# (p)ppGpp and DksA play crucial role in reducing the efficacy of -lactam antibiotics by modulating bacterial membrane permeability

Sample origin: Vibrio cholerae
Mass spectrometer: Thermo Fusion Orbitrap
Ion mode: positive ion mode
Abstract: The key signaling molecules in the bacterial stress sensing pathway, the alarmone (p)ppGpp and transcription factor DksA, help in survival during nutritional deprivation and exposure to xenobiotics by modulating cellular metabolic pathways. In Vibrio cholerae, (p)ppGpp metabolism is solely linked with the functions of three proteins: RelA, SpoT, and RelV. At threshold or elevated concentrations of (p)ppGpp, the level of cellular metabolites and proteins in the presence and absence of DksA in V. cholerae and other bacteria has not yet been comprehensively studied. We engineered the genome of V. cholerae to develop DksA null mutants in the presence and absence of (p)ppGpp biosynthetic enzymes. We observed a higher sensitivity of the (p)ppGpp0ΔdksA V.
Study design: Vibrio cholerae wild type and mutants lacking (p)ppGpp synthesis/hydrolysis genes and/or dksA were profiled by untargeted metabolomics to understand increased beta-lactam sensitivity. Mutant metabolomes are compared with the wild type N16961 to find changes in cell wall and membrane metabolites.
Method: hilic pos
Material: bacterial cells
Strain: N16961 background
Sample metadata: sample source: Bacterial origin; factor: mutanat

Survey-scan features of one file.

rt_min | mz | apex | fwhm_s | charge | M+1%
1.93 | 111.0554 | 1.1e4 | 39 | - | -
1.93 | 680.9935 | 8.4e3 | 55 | - | -
1.93 | 375.0167 | 8.3e3 | 12 | - | -
1.96 | 739.9876 | 6.9e4 | 60 | - | -
1.96 | 887.5338 | 1.2e4 | 53 | - | -
1.96 | 606.3698 | 5.1e3 | 18 | - | -
1.99 | 258.2792 | 7.5e4 | 11 | - | -
1.99 | 332.3312 | 6.2e4 | 9 | - | -
1.99 | 884.5384 | 2.5e4 | 55 | - | -
1.99 | 721.5341 | 2.1e4 | 53 | - | -
1.99 | 494.3242 | 1.3e4 | 12 | - | -
1.99 | 163.1230 | 9.6e3 | 7 | - | -
1.99 | 272.1857 | 8.9e3 | 18 | - | -
1.99 | 466.9834 | 5.0e3 | 55 | - | -
2.02 | 722.5331 | 2.7e4 | 56 | - | -
2.02 | 565.5207 | 2.5e4 | 55 | - | -
2.02 | 885.5368 | 2.5e4 | 53 | - | -
2.02 | 161.0921 | 1.0e4 | 16 | - | -
2.02 | 740.5665 | 8.8e3 | 39 | - | -
2.02 | 144.0656 | 6.1e3 | 12 | - | -
2.02 | 739.5691 | 6.0e3 | 16 | - | -
2.05 | 725.5287 | 2.4e4 | 53 | - | -
2.05 | 601.0691 | 1.3e4 | 47 | - | -
2.05 | 376.0152 | 7.5e3 | 33 | - | -
2.05 | 216.1595 | 5.0e3 | 23 | - | -
2.08 | 728.0052 | 3.5e4 | 58 | - | -
2.08 | 305.9764 | 2.3e4 | 58 | - | -
2.08 | 518.2648 | 1.8e4 | 11 | 1 | 36
2.08 | 519.9865 | 1.1e4 | 58 | - | -
2.08 | 413.9801 | 9.7e3 | 55 | - | -
2.08 | 846.4425 | 8.7e3 | 34 | - | -
2.08 | 628.3826 | 8.6e3 | 16 | - | -
2.08 | 559.5295 | 7.4e3 | 44 | - | -
2.08 | 517.9895 | 7.3e3 | 53 | - | -
2.08 | 990.5445 | 6.9e3 | 28 | 1 | 92
2.08 | 716.1361 | 5.5e3 | 9 | - | -
2.11 | 723.5319 | 2.9e4 | 56 | - | -
2.11 | 130.0863 | 2.8e4 | 9 | - | -
2.11 | 741.9843 | 2.5e4 | 58 | - | -
2.11 | 720.0190 | 2.1e4 | 58 | - | -
